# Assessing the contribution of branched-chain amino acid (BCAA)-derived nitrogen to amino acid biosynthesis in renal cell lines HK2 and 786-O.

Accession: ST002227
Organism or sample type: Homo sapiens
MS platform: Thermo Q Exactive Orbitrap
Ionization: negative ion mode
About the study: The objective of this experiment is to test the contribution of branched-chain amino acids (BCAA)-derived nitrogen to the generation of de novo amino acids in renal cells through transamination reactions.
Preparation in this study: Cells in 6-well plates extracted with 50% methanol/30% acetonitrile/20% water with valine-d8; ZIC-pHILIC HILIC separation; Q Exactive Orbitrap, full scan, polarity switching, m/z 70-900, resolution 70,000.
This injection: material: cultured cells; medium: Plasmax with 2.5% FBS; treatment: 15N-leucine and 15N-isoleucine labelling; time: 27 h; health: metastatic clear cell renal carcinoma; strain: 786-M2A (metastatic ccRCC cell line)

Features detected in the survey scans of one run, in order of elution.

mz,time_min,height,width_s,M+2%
301.071,8.93,7.3e4,108,-
121.029,8.95,7.5e5,34,-
124.002,8.95,7.1e5,9,-
123.992,8.95,3.9e5,5,-
79.957,8.95,3.5e5,6,-
76.970,8.95,2.5e5,11,-
219.164,8.95,1.1e5,201,-
219.166,8.95,8.8e4,106,-
479.922,8.95,7.8e4,14,-
149.060,8.95,7.8e4,9,-
121.992,8.95,6.2e4,9,-
167.997,8.95,5.6e4,13,-
166.040,8.95,5.3e4,45,-
124.002,8.97,8.0e5,20,-
124.003,8.97,6.6e5,17,-
124.011,8.97,5.1e5,20,-
105.936,8.97,4.1e5,33,-
85.029,8.97,3.0e5,47,-
124.020,8.97,2.6e5,9,-
124.001,8.97,2.6e5,14,-
646.048,8.97,1.7e5,13,-
124.121,8.97,1.5e5,14,-
347.103,8.97,1.2e5,44,-
120.045,8.97,8.2e4,107,-
435.916,8.97,7.0e4,10,-
299.976,8.97,6.6e4,19,-
122.025,8.97,5.5e4,45,-
163.999,8.99,7.4e5,20,-
84.009,8.99,4.5e5,18,-
299.968,8.99,3.6e5,23,-
79.957,8.99,3.1e5,8,-
521.032,8.99,3.0e5,17,-
207.989,8.99,2.9e5,20,-
499.051,8.99,2.0e5,13,-
357.939,8.99,1.8e5,20,-
194.868,8.99,1.6e5,37,-
335.095,8.99,1.4e5,24,-
149.097,8.99,1.1e5,196,-
306.086,8.99,7.6e4,15,-
749.078,8.99,6.0e4,5,-
214.832,9.01,4.6e5,128,-
107.050,9.01,1.5e5,187,-
196.866,9.01,1.4e5,40,-
401.946,9.01,9.6e4,14,-
157.050,9.01,8.3e4,80,-
219.102,9.01,7.4e4,17,-
201.076,9.01,6.3e4,8,-
139.023,9.01,5.7e4,13,-
298.971,9.03,3.5e5,23,-
543.015,9.03,2.5e5,17,26
80.965,9.03,1.9e5,124,-
205.159,9.03,1.5e5,199,-
624.065,9.03,1.0e5,13,-
229.971,9.03,8.7e4,19,-
125.004,9.05,4.4e5,20,24
79.957,9.05,3.3e5,12,-
668.029,9.05,1.5e5,15,-
457.992,9.05,1.4e5,22,-
106.981,9.05,1.4e5,18,-
123.998,9.05,1.3e5,18,-
690.011,9.05,1.3e5,17,-
396.018,9.05,1.0e5,17,-
184.061,9.05,6.7e4,9,-
124.027,9.05,6.5e4,12,-
124.036,9.05,6.1e4,12,-
408.044,9.05,5.7e4,6,-
253.144,9.05,5.4e4,17,-
138.019,9.08,5.6e5,29,-
105.936,9.08,4.6e5,14,-
124.023,9.08,2.3e5,6,-
711.993,9.08,1.2e5,12,-
197.975,9.08,1.1e5,19,-
486.021,9.08,7.8e4,13,-
523.028,9.08,7.0e4,8,-
123.994,9.10,2.5e5,6,-
361.007,9.10,8.4e4,24,-
171.847,9.10,7.6e4,31,-
125.013,9.10,7.5e4,20,-
212.834,9.12,4.4e5,152,-
130.051,9.12,3.8e5,5,-
418.000,9.12,3.1e5,23,-
564.997,9.12,2.4e5,22,-
310.996,9.12,2.2e5,26,-
382.048,9.12,1.6e5,22,-
453.927,9.12,1.2e5,22,-
180.812,9.12,1.2e5,122,-
167.057,9.12,1.1e5,34,-
123.988,9.12,9.3e4,9,-
604.989,9.12,5.9e4,12,-
242.103,9.14,1.3e5,51,-
219.166,9.14,8.8e4,78,-
523.964,9.14,7.0e4,14,-
124.047,9.14,5.8e4,5,-
273.007,9.14,5.7e4,13,-
376.967,9.16,1.4e5,15,-
247.982,9.16,9.9e4,29,-
284.267,9.16,6.6e4,8,-
219.186,9.18,1.0e5,194,-
416.960,9.18,9.5e4,12,-
153.071,9.18,9.3e4,122,-
367.105,9.18,9.0e4,38,-
286.977,9.18,5.9e4,10,-
436.112,9.21,2.5e5,14,-
269.964,9.21,1.7e5,14,-
278.981,9.21,9.8e4,17,-
155.107,9.21,7.8e4,136,-
261.978,9.21,7.6e4,13,-
206.010,9.21,5.4e4,26,-
258.982,9.23,4.8e5,18,-
143.035,9.23,1.6e5,24,-
419.203,9.23,5.4e4,15,-
287.052,9.25,2.6e5,4,-
254.882,9.25,1.2e5,19,-
162.960,9.25,1.1e5,14,-
134.865,9.27,7.3e5,6,-
89.024,9.27,5.9e5,18,-
210.931,9.27,5.5e5,5,-
134.894,9.27,5.3e5,6,-
286.912,9.27,4.8e5,5,-
136.863,9.27,2.9e5,6,-
183.082,9.27,2.1e5,5,-
288.908,9.27,2.0e5,5,-
80.917,9.27,1.8e5,26,-
136.891,9.27,1.4e5,11,-
181.966,9.27,1.4e5,6,-
209.934,9.27,1.2e5,10,-
335.935,9.27,9.9e4,9,-
268.901,9.27,7.6e4,6,-
347.075,9.27,7.3e4,5,-
288.048,9.27,6.3e4,10,-
375.929,9.27,5.5e4,11,-
116.928,9.29,6.7e5,28,-
95.980,9.29,4.2e5,45,-
228.931,9.29,1.1e5,11,-
277.047,9.29,1.0e5,7,-
252.884,9.29,9.5e4,20,-
94.993,9.29,9.0e4,28,-
359.119,9.29,7.5e4,15,-
273.883,9.29,5.4e4,13,-
179.056,9.31,6.3e5,23,-
170.996,9.31,5.7e5,102,-
113.024,9.31,3.7e5,63,-
101.024,9.31,3.2e5,74,-
235.953,9.31,3.2e5,26,-
119.035,9.31,2.0e5,63,-
131.035,9.31,1.1e5,24,-
234.921,9.31,9.4e4,19,-
142.051,9.31,7.2e4,26,-
292.891,9.31,6.8e4,17,-
298.989,9.31,6.1e4,13,-
173.957,9.33,5.4e5,22,-
310.114,9.33,4.5e5,13,-
174.954,9.33,3.5e5,22,-
146.966,9.33,1.7e5,11,-
233.924,9.33,1.4e5,17,-
310.902,9.33,1.4e5,17,-
268.103,9.33,1.1e5,11,-
110.025,9.33,9.5e4,29,-
299.041,9.33,6.6e4,8,-
374.093,9.33,6.0e4,11,-
188.939,9.33,5.9e4,10,-
114.056,9.35,4.0e5,202,-
262.005,9.35,2.0e5,11,-
155.947,9.35,1.2e5,19,-
117.929,9.35,7.9e4,20,-
330.170,9.35,5.8e4,9,-
192.911,9.35,5.6e4,17,-
301.058,9.37,3.7e5,14,-
195.905,9.37,1.6e5,27,-
281.150,9.37,1.4e5,148,-
304.016,9.37,1.1e5,14,-
94.030,9.37,6.3e4,33,-
277.058,9.39,3.9e5,11,-
128.035,9.39,2.6e5,6,-
258.008,9.39,1.1e5,11,-
126.905,9.39,7.6e4,66,-
283.102,9.39,5.5e4,10,-
89.037,9.42,6.6e5,9,-
310.125,9.42,5.3e5,14,-
138.019,9.42,5.2e5,28,-
95.980,9.42,5.0e5,26,-
154.055,9.42,2.5e5,6,-
192.036,9.42,1.7e5,16,-
154.080,9.42,1.3e5,5,-
115.920,9.42,1.1e5,20,-
238.108,9.42,8.3e4,67,-
279.076,9.42,7.7e4,11,-
221.150,9.42,7.7e4,153,-
406.004,9.42,7.2e4,9,-
184.061,9.42,6.4e4,19,-
227.129,9.42,5.5e4,34,-
328.027,9.44,7.9e5,28,-
293.175,9.44,6.5e5,153,-
105.936,9.44,5.1e5,7,-
102.056,9.44,4.0e5,61,-
110.072,9.44,3.2e5,8,-
305.095,9.44,1.3e5,10,-
349.161,9.44,1.2e5,18,-
244.118,9.44,1.0e5,34,-
436.164,9.44,1.0e5,9,-
